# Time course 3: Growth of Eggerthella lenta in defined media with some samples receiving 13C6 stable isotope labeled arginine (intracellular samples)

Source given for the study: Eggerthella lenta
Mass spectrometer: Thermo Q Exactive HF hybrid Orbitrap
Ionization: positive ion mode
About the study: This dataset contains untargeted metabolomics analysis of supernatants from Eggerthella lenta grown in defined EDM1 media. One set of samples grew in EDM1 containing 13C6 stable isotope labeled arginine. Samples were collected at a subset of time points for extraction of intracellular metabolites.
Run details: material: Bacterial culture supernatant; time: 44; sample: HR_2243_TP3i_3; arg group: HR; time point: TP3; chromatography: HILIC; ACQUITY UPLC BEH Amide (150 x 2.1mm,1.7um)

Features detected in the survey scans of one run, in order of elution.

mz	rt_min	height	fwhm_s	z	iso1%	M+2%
220.170	8.89	4.6e4	19	-	-	-
147.077	8.89	4.5e4	7	-	-	-
213.213	8.90	1.9e5	10	-	-	-
212.175	8.90	1.1e5	4	-	-	-
237.179	8.90	5.9e4	3	-	-	-
210.174	8.92	4.5e5	4	-	-	-
203.150	8.92	3.7e5	4	-	-	-
196.119	8.92	6.0e4	9	-	-	-
213.976	8.92	5.5e4	11	-	-	-
226.087	8.93	2.1e5	13	-	-	-
117.102	8.93	9.4e4	31	-	-	-
304.030	8.93	7.7e4	10	-	-	-
226.153	8.93	5.4e4	2	-	-	-
215.035	8.93	4.6e4	13	-	-	-
198.177	8.94	2.3e5	14	-	-	-
214.067	8.94	2.1e5	8	-	-	-
196.162	8.94	2.1e5	18	-	-	-
61.040	8.94	2.0e5	28	-	-	-
214.051	8.94	7.0e4	12	-	-	-
227.180	8.94	6.8e4	3	-	-	-
152.071	8.94	5.2e4	11	-	-	-
132.108	8.94	4.7e4	9	-	-	-
103.054	8.94	4.5e4	10	-	-	-
107.070	8.95	1.2e5	102	-	-	-
113.964	8.95	8.2e4	24	-	-	-
214.041	8.95	7.2e4	13	-	-	-
64.016	8.95	6.4e4	20	-	-	-
214.119	8.96	1.2e5	13	-	-	-
222.174	8.96	7.8e4	3	-	-	-
214.046	8.96	5.3e4	7	-	-	-
77.039	8.97	7.7e5	4	1	7	-
115.087	8.97	6.0e5	4	-	-	-
105.045	8.97	1.7e5	3	-	-	-
159.969	8.97	1.3e5	29	-	-	-
108.140	8.98	6.8e5	3	-	-	-
192.139	8.98	1.7e5	14	-	-	-
90.110	8.98	7.1e4	3	-	-	-
168.077	8.98	4.5e4	9	-	-	-
157.084	9.00	6.7e4	21	-	-	-
213.967	9.00	4.4e4	5	-	-	-
115.087	9.02	5.8e5	2	-	-	-
105.045	9.02	1.6e5	10	-	-	-
494.813	9.02	1.5e5	15	1	18	-
248.180	9.02	1.3e5	5	-	-	-
197.103	9.02	5.3e4	5	-	-	-
77.039	9.03	7.5e5	4	-	-	-
90.055	9.03	4.3e5	3	-	-	-
214.112	9.03	2.1e5	9	-	-	-
223.988	9.03	7.4e4	27	-	-	-
196.152	9.03	6.1e4	8	-	-	-
218.153	9.03	5.4e4	22	-	-	-
95.049	9.04	2.8e5	9	-	-	-
196.179	9.04	1.7e5	9	-	-	-
197.168	9.04	7.8e4	12	-	-	-
326.047	9.04	6.9e4	5	-	-	-
325.044	9.06	9.1e4	4	-	-	-
197.168	9.06	7.4e4	8	-	-	-
90.977	9.06	4.6e4	18	-	-	-
222.166	9.07	3.3e5	4	-	-	-
238.168	9.07	9.5e4	3	-	-	-
111.586	9.07	7.0e4	4	-	-	-
207.154	9.08	2.9e5	4	-	-	-
78.042	9.08	4.9e4	5	-	-	-
107.967	9.08	4.8e4	17	-	-	-
214.035	9.10	2.6e5	17	-	-	-
214.123	9.10	8.7e4	10	-	-	-
214.140	9.10	6.6e4	10	-	-	-
90.055	9.11	4.3e5	5	-	-	-
285.225	9.11	1.6e5	5	-	-	-
115.087	9.13	5.8e5	7	-	-	-
192.135	9.13	5.6e5	3	-	-	-
353.067	9.13	4.9e5	3	1	10	-
374.045	9.13	2.4e5	3	-	-	-
375.049	9.13	1.2e5	3	-	-	-
132.104	9.13	8.8e4	5	-	-	-
354.059	9.13	7.3e4	3	-	-	-
196.152	9.13	6.0e4	8	-	-	-
190.128	9.13	5.4e4	3	-	-	-
132.108	9.13	5.2e4	21	-	-	-
189.135	9.14	5.5e5	3	-	-	-
196.159	9.14	3.9e5	4	-	-	-
60.045	9.14	3.5e5	3	-	-	-
214.144	9.14	2.5e5	7	-	-	-
196.180	9.14	1.7e5	12	-	-	-
265.159	9.14	9.0e4	3	-	-	-
196.184	9.14	8.2e4	18	-	-	-
198.196	9.14	7.1e4	10	-	-	-
119.086	9.14	6.0e4	5	-	-	-
396.028	9.14	5.2e4	3	-	-	-
303.884	9.14	4.4e4	7	-	-	-
77.039	9.15	8.0e5	9	1	8	-
214.030	9.15	3.3e5	17	-	-	-
188.140	9.15	3.0e5	4	-	-	-
214.112	9.15	2.7e5	4	-	-	-
61.040	9.15	1.9e5	6	-	-	-
121.065	9.15	6.2e4	26	-	-	-
139.123	9.16	8.5e4	17	-	-	-
218.091	9.16	4.8e4	36	-	-	-
214.972	9.17	1.5e5	12	-	-	-
220.165	9.19	3.5e5	4	-	-	-
150.126	9.19	5.8e4	3	-	-	-
164.930	9.19	5.2e4	14	-	-	-
142.948	9.20	2.2e5	4	-	-	-
132.115	9.20	1.6e5	3	-	-	-
214.119	9.20	1.4e5	9	-	-	-
193.930	9.20	1.1e5	8	-	-	-
214.057	9.20	1.1e5	12	-	-	-
234.956	9.20	6.5e4	13	-	-	-
220.892	9.20	4.6e4	13	-	-	-
236.957	9.20	4.6e4	7	-	-	-
209.092	9.20	4.5e4	6	-	-	-
87.092	9.21	2.4e5	12	-	-	-
291.907	9.21	1.7e5	12	-	-	-
228.197	9.21	1.7e5	36	-	-	-
370.840	9.21	1.2e5	4	-	-	-
158.019	9.21	5.6e4	26	-	-	-
195.123	9.21	5.6e4	16	-	-	-
130.050	9.22	9.5e4	18	-	-	-
103.956	9.23	1.6e5	13	-	-	-
217.098	9.23	7.6e4	38	-	-	-
196.152	9.23	7.5e4	14	-	-	-
123.964	9.23	6.2e4	11	-	-	-
77.039	9.24	7.8e5	3	-	-	-
60.045	9.24	3.6e5	10	-	-	-
210.059	9.24	1.4e5	102	-	-	-
154.017	9.24	1.4e5	4	-	-	-
121.966	9.24	1.1e5	12	-	-	-
240.926	9.24	5.9e4	12	-	-	-
389.884	9.24	5.5e4	11	-	-	-
213.973	9.24	4.8e4	17	-	-	-
214.147	9.25	3.5e5	27	-	-	-
198.177	9.25	2.8e5	20	-	-	-
348.858	9.25	2.6e5	11	-	-	-
446.835	9.25	1.7e5	9	-	-	-
269.026	9.25	1.0e5	3	-	-	-
197.168	9.25	9.1e4	14	-	-	-
105.954	9.25	7.5e4	12	-	-	-
174.124	9.25	6.8e4	4	-	-	-
214.040	9.25	6.7e4	13	-	-	-
233.122	9.25	6.5e4	36	-	-	-
196.220	9.25	6.2e4	26	-	-	-
416.862	9.25	5.9e4	6	-	-	-
228.232	9.25	5.1e4	19	-	-	-
115.087	9.26	5.8e5	4	-	-	-
90.055	9.26	5.3e5	9	1	5	-
70.065	9.26	2.6e5	13	-	-	-
196.961	9.26	2.0e5	6	-	-	-
215.081	9.26	9.6e4	12	-	-	-
231.103	9.26	8.0e4	35	-	-	-
159.027	9.26	5.0e4	12	-	-	-
132.096	9.26	4.6e4	9	-	-	-
198.181	9.28	2.0e5	6	-	-	-
216.081	9.28	1.4e5	6	-	-	-
120.966	9.28	1.1e5	6	-	-	-
313.144	9.28	7.8e4	38	-	-	-
192.135	9.28	7.5e4	4	-	-	-
218.944	9.28	5.7e4	6	-	-	-
196.187	9.28	5.4e4	33	-	-	-
91.054	9.28	5.3e4	19	-	-	-
200.164	9.28	4.5e4	36	-	-	-
196.166	9.29	3.5e5	6	-	-	-
231.111	9.29	1.5e5	6	-	-	-
229.674	9.29	5.5e4	4	-	-	-
158.021	9.29	5.2e4	4	-	-	-
195.123	9.29	4.7e4	9	-	-	-
448.836	9.31	7.0e4	11	-	-	-
232.114	9.31	5.0e4	5	-	-	-
468.817	9.31	8.9e4	8	-	-	-
214.064	9.32	2.0e5	4	-	-	-
338.903	9.32	5.4e4	10	-	-	-
196.162	9.34	2.0e5	8	-	-	-
177.116	9.34	7.7e4	4	-	-	-
562.344	9.34	5.4e4	19	-	-	-
345.229	9.36	1.0e5	3	-	-	-
213.207	9.36	9.2e4	12	-	-	-
125.071	9.36	8.2e4	6	-	-	-
224.059	9.36	5.3e4	11	-	-	-
115.087	9.37	5.9e5	6	-	-	-
87.092	9.37	2.6e5	38	-	-	-
87.100	9.37	1.2e5	51	-	-	-
106.050	9.37	1.1e5	4	-	-	-
60.056	9.37	8.0e4	33	-	-	-
119.086	9.37	7.9e4	13	-	-	-
133.032	9.37	7.1e4	9	-	-	-
344.226	9.37	7.0e4	3	-	-	-
139.988	9.37	6.9e4	7	-	-	-
198.195	9.37	4.7e4	4	-	-	-
584.358	9.37	4.5e4	7	-	-	-
60.045	9.38	3.3e5	4	-	-	-
214.067	9.38	2.2e5	8	-	-	-
105.045	9.38	1.9e5	24	-	-	-
196.181	9.38	1.5e5	7	-	-	-
214.115	9.38	9.6e4	2	-	-	-
405.951	9.38	9.4e4	3	-	-	-
109.064	9.38	6.9e4	3	-	-	-
111.055	9.38	6.1e4	27	-	-	-
118.069	9.38	5.2e4	15	-	-	-
178.059	9.39	3.1e5	4	-	-	-
214.150	9.39	2.7e5	9	-	-	-
61.040	9.39	2.3e5	15	-	-	-
198.174	9.39	6.5e4	2	-	-	-
139.050	9.39	5.9e4	22	-	-	-
293.098	9.39	5.3e4	11	-	-	-
162.097	9.40	5.1e5	4	-	-	-
134.081	9.40	2.7e5	7	-	-	-
142.004	9.40	2.2e5	112	-	-	-
152.047	9.40	7.9e4	95	-	-	-
214.032	9.41	3.5e5	10	-	-	-
157.074	9.41	2.9e5	4	-	-	-
95.060	9.41	9.8e4	7	-	-	-
135.081	9.41	9.7e4	102	-	-	-
60.052	9.44	3.4e5	3	-	-	-
181.829	9.44	3.3e5	4	-	-	-
180.452	9.44	3.2e5	4	-	-	-
76.031	9.44	2.5e5	3	-	-	-
176.117	9.45	7.5e5	3	1	20	-
203.122	9.45	6.2e5	7	-	-	-
362.268	9.45	5.7e5	3	-	-	-
163.129	9.45	5.6e5	4	-	-	-
185.128	9.45	5.5e5	3	-	-	-
117.104	9.45	4.1e5	6	-	-	-
119.119	9.45	2.7e5	4	-	-	-
90.090	9.45	2.4e5	3	-	-	-
61.059	9.45	2.3e5	6	-	-	-
75.071	9.45	2.2e5	3	-	-	-
363.275	9.45	2.2e5	2	-	-	-
90.316	9.45	2.2e5	3	-	-	-
136.146	9.45	2.1e5	3	-	-	-
721.535	9.45	2.0e5	4	-	-	-
130.097	9.45	2.0e5	4	-	-	-
158.092	9.45	1.8e5	4	-	-	-
535.383	9.45	1.8e5	3	-	-	-
540.400	9.45	1.8e5	4	-	-	-
359.264	9.45	1.7e5	3	-	-	-
163.109	9.45	1.6e5	3	-	-	-
90.318	9.45	1.5e5	4	-	-	-
120.084	9.45	1.5e5	3	-	-	-
134.111	9.45	1.3e5	4	-	-	-
354.247	9.45	1.1e5	3	-	-	-
298.219	9.45	1.0e5	4	-	-	-
383.253	9.45	9.9e4	7	-	-	-
76.094	9.45	9.6e4	4	-	-	-
281.065	9.46	9.1e4	5	-	-	-
214.146	9.46	3.4e5	6	-	-	-
119.086	9.46	6.9e4	12	-	-	-
78.042	9.46	6.7e4	18	-	-	-
89.090	9.47	4.0e5	6	-	-	-
181.825	9.47	3.7e5	6	-	-	-
180.457	9.47	3.7e5	6	-	-	-
132.115	9.47	2.1e5	8	-	-	-
60.052	9.48	1.1e5	3	-	-	-
180.156	9.48	1.0e5	2	-	-	-
111.092	9.49	1.6e5	18	-	-	-
157.074	9.49	8.6e4	4	-	-	-
159.027	9.49	7.1e4	4	-	-	-
196.180	9.50	1.4e5	4	-	-	-
459.248	9.50	1.4e5	8	-	-	-
98.071	9.50	4.9e4	4	-	-	-
60.045	9.51	3.8e5	19	-	-	-
214.067	9.51	2.5e5	6	-	-	-
214.144	9.51	2.0e5	5	-	-	-
112.076	9.51	5.6e4	5	-	-	-
98.097	9.51	4.5e4	3	-	-	-
125.986	9.51	4.5e4	3	-	-	-
196.162	9.52	1.7e5	5	-	-	-
162.097	9.52	1.1e5	4	-	-	-
148.098	9.52	9.3e4	7	-	-	-
180.159	9.52	8.3e4	4	-	-	-
159.970	9.52	6.4e4	3	-	-	-
153.133	9.53	3.4e5	3	-	-	-
148.110	9.53	1.7e5	3	-	-	-
200.192	9.53	8.3e4	6	-	-	-
101.107	9.53	6.7e4	7	-	-	-
129.102	9.54	3.8e5	4	-	-	-
88.076	9.54	2.5e5	58	-	-	-
213.213	9.54	1.7e5	11	-	-	-
214.972	9.54	1.6e5	6	-	-	-
169.095	9.54	1.3e5	2	-	-	-
301.098	9.54	1.2e5	4	-	-	-
158.081	9.54	8.0e4	5	-	-	-
134.081	9.54	7.4e4	5	-	-	-
284.220	9.56	1.6e5	3	-	-	-
214.057	9.56	9.9e4	5	-	-	-
122.084	9.57	7.7e5	5	-	-	-
139.120	9.57	5.0e5	4	-	-	-
136.107	9.57	4.6e5	5	-	-	-
214.070	9.57	4.2e5	6	-	-	-
103.077	9.57	2.1e5	5	-	-	-
137.658	9.57	1.5e5	2	-	-	-
238.039	9.57	1.4e5	6	-	-	-
97.076	9.57	1.3e5	5	-	-	-
120.713	9.57	9.2e4	6	-	-	-
214.131	9.57	8.2e4	6	-	-	-
318.246	9.57	6.9e4	5	-	-	-
117.068	9.57	5.3e4	4	-	-	-
73.075	9.58	2.6e5	5	-	-	-
274.217	9.58	1.9e5	5	-	-	-
122.092	9.58	1.1e5	4	-	-	-
270.204	9.59	3.1e5	5	-	-	-
134.094	9.59	9.8e4	5	-	-	-
329.140	9.59	7.0e4	5	-	-	-
297.203	9.59	5.0e4	3	-	-	-
121.083	9.60	5.1e5	4	-	-	-
138.123	9.60	4.2e5	4	-	-	-
179.124	9.60	2.0e5	7	-	-	-
137.659	9.60	1.9e5	5	-	-	-
138.571	9.60	1.8e5	5	-	-	-
214.065	9.60	1.8e5	3	-	-	-
121.077	9.60	1.7e5	3	-	-	-
395.180	9.60	1.5e5	6	-	-	-
121.463	9.60	1.4e5	5	-	-	-
214.119	9.60	1.4e5	8	-	-	-
120.714	9.60	1.1e5	5	-	-	-
106.050	9.60	1.0e5	23	-	-	-
91.105	9.60	6.4e4	5	-	-	-
192.102	9.60	5.0e4	22	-	-	-
160.096	9.61	4.5e5	12	-	-	-
214.070	9.61	3.5e5	6	-	-	-
121.110	9.61	2.2e5	4	-	-	-
493.157	9.61	1.3e5	5	-	-	-
197.167	9.61	5.6e4	11	-	-	-
95.060	9.61	5.4e4	15	-	-	-
214.116	9.62	1.6e5	9	-	-	-
280.056	9.62	4.9e4	8	-	-	-
92.037	9.63	5.6e4	10	-	-	-
196.180	9.64	1.6e5	10	-	-	-
197.134	9.64	1.5e5	7	-	-	-
181.186	9.64	8.4e4	6	-	-	-
331.141	9.64	8.4e4	8	-	-	-
214.112	9.66	2.7e5	5	-	-	-
282.058	9.66	1.3e5	3	-	-	-
145.955	9.66	1.2e5	9	-	-	-
214.977	9.66	1.1e5	4	-	-	-
240.039	9.66	1.1e5	8	-	-	-
196.154	9.66	7.8e4	7	-	-	-
240.146	9.66	6.9e4	6	-	-	-
181.157	9.66	6.3e4	7	-	-	-
562.343	9.66	5.7e4	6	-	-	-
429.117	9.67	6.3e4	6	-	-	-
161.970	9.67	5.5e4	10	-	-	-
140.996	9.68	1.7e5	15	-	-	-
292.011	9.68	9.5e4	6	-	-	-
214.053	9.68	6.4e4	5	-	-	-
214.042	9.68	5.1e4	6	-	-	-
167.154	9.68	4.4e4	6	-	-	-
184.986	9.69	6.6e5	12	1	6	45
90.055	9.69	5.8e5	25	-	-	-
214.109	9.69	3.6e5	8	-	-	-
139.988	9.69	2.6e5	9	-	-	-
143.959	9.69	2.6e5	12	-	-	-
74.060	9.69	2.0e5	25	-	-	-
181.154	9.69	1.0e5	6	-	-	-
116.972	9.69	8.9e4	9	-	-	-
196.221	9.69	6.6e4	16	-	-	-
218.091	9.69	4.8e4	4	-	-	-
387.987	9.69	4.7e4	10	-	-	-
162.097	9.69	4.6e4	12	-	-	-
214.148	9.70	3.7e5	10	-	-	-
214.067	9.70	2.2e5	9	-	-	-
98.961	9.70	9.0e4	8	-	-	-
290.010	9.70	7.2e4	8	-	-	-
389.988	9.70	5.6e4	5	-	-	-
114.956	9.71	5.1e4	10	-	-	-
114.091	9.72	3.7e5	59	-	-	-
100.112	9.72	1.6e5	42	-	-	-
60.056	9.72	7.8e4	22	-	-	-
197.167	9.72	7.0e4	7	-	-	-
231.130	9.72	6.5e4	3	-	-	-
228.232	9.72	4.4e4	12	-	-	-
196.180	9.73	1.7e5	10	-	-	-
141.984	9.73	7.2e4	14	-	-	-
142.991	9.73	4.9e4	9	-	-	-
73.076	9.73	4.6e4	18	-	-	-
97.969	9.74	1.2e5	12	-	-	-
106.086	9.74	1.1e5	19	-	-	-
107.070	9.74	9.8e4	17	-	-	-
236.957	9.74	7.8e4	13	-	-	-
606.370	9.74	4.4e4	7	-	-	-
77.039	9.75	7.9e5	7	-	-	-
119.086	9.75	8.1e4	7	-	-	-
159.027	9.75	6.0e4	11	-	-	-
293.908	9.75	5.7e4	11	-	-	-
258.073	9.75	4.8e4	8	-	-	-
150.113	9.76	4.6e4	17	-	-	-
214.037	9.77	1.2e5	4	-	-	-
215.077	9.77	4.7e4	5	-	-	-
259.060	9.78	1.9e5	4	-	-	-
119.086	9.79	6.4e4	10	-	-	-
216.081	9.80	1.3e5	6	-	-	-
196.152	9.81	6.8e4	20	-	-	-
60.045	9.82	3.1e5	4	-	-	-
198.182	9.82	1.8e5	6	-	-	-
231.111	9.82	1.5e5	6	-	-	-
375.276	9.82	7.8e4	4	-	-	-
196.119	9.82	6.1e4	22	-	-	-
196.181	9.83	1.5e5	3	-	-	-
142.948	9.83	1.3e5	11	-	-	-
105.070	9.83	1.3e5	16	-	-	-
213.207	9.83	1.1e5	10	-	-	-
196.156	9.83	8.8e4	11	-	-	-
